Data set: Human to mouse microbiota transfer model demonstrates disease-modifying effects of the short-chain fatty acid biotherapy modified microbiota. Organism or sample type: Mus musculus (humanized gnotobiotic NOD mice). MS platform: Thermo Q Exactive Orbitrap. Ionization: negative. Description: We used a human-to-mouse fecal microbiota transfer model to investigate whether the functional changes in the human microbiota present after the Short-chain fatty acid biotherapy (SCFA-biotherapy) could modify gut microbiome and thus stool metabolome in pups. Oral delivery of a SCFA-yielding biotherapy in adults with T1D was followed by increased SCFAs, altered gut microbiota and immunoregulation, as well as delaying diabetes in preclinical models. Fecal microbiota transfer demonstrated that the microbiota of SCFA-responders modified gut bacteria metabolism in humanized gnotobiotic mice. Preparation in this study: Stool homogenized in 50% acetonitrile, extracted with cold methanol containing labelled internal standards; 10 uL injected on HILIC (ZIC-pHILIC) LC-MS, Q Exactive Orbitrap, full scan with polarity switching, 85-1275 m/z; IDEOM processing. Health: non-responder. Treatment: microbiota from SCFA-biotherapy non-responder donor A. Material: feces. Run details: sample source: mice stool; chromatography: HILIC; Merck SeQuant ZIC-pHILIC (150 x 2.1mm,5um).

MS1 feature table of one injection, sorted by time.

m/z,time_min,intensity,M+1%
184.9678,12.65,2.2e6,-
166.9573,12.65,2.1e6,-
427.1285,12.65,1.8e6,24
175.0611,12.65,1.4e6,-
220.0826,12.65,1.4e6,-
171.0661,12.65,4.8e5,-
275.0232,12.65,4.7e5,-
110.0246,12.65,4.2e5,-
448.1082,12.66,1.6e6,13
182.0129,12.66,4.8e5,-
236.0774,12.66,3.8e5,-
176.9838,12.66,3.4e5,-
258.0979,12.68,1.7e6,-
282.0841,12.68,1.6e6,-
168.0777,12.68,9.3e5,-
234.0978,12.68,8.0e5,-
352.0428,12.68,7.9e5,-
158.0457,12.68,7.7e5,-
301.1247,12.68,5.0e5,-
459.1290,12.68,4.5e5,-
321.0821,12.69,8.2e5,-
339.0720,12.69,8.0e5,-
120.0697,12.69,6.1e5,-
298.1055,12.69,6.1e5,-
202.0602,12.69,5.4e5,-
278.0453,12.69,5.0e5,-
158.0822,12.69,4.9e5,-
379.1504,12.69,3.5e5,-
188.9392,12.71,2.6e6,-
175.0722,12.71,2.1e6,-
276.1387,12.71,2.0e6,14
268.0826,12.71,1.7e6,-
245.0431,12.71,1.4e6,-
201.0771,12.71,1.3e6,-
228.0623,12.71,1.3e6,-
266.0780,12.71,1.2e6,-
381.1395,12.71,1.1e6,-
156.9976,12.71,8.9e5,-
239.0562,12.71,8.3e5,-
293.1109,12.71,8.0e5,-
339.0941,12.71,7.4e5,-
156.0055,12.71,5.7e5,-
348.1123,12.71,4.2e5,-
227.2016,12.71,4.2e5,-
168.0665,12.71,3.5e5,-
340.1018,12.71,3.5e5,-
273.1093,12.72,6.1e5,-
297.1207,12.74,7.8e5,-
331.0639,12.74,7.1e5,-
288.0719,12.74,7.0e5,-
225.0494,12.74,6.7e5,-
385.1617,12.74,3.8e5,-
218.0545,12.74,3.8e5,-
255.0986,12.74,3.7e5,-
287.0518,12.74,3.5e5,-
299.0880,12.75,1.2e6,-
152.0828,12.75,6.7e5,-
321.0285,12.75,4.7e5,-
122.9675,12.77,3.0e6,-
325.1013,12.77,1.2e6,-
140.9780,12.77,1.1e6,-
156.0778,12.77,8.4e5,-
199.0281,12.77,5.7e5,-
162.9600,12.79,1.6e6,-
154.0145,12.79,1.4e6,-
218.1033,12.79,4.9e5,-
387.1515,12.79,4.1e5,-
341.0884,12.79,3.7e5,-
132.5355,12.79,3.7e5,-
122.0247,12.80,2.0e6,-
154.0620,12.80,1.3e6,-
296.1004,12.80,4.7e5,-
169.0175,12.80,4.4e5,-
234.0359,12.80,3.4e5,-
391.1363,12.82,1.3e6,22
315.2037,12.82,1.3e6,15
387.2243,12.82,6.5e5,-
277.0926,12.82,4.3e5,-
321.0653,12.82,4.3e5,-
303.0910,12.82,4.1e5,-
221.0124,12.82,3.4e5,-
347.1108,12.83,1.9e6,-
196.0726,12.83,1.3e6,-
333.0642,12.83,3.7e5,-
194.0435,12.85,1.3e6,-
345.1664,12.85,4.7e5,-
308.0774,12.85,4.0e5,-
302.0879,12.86,3.0e6,-
167.0131,12.86,1.7e6,-
193.0716,12.86,1.1e6,-
275.0892,12.86,9.7e5,-
162.0771,12.88,1.3e6,-
246.0612,12.88,7.8e5,-
342.1180,12.88,4.0e5,-
350.1090,12.88,3.7e5,-
255.0622,12.88,3.5e5,-
284.0755,12.89,1.5e6,-
118.0509,12.91,6.1e5,-
224.0674,12.91,6.0e5,-
449.1306,12.91,4.3e5,-
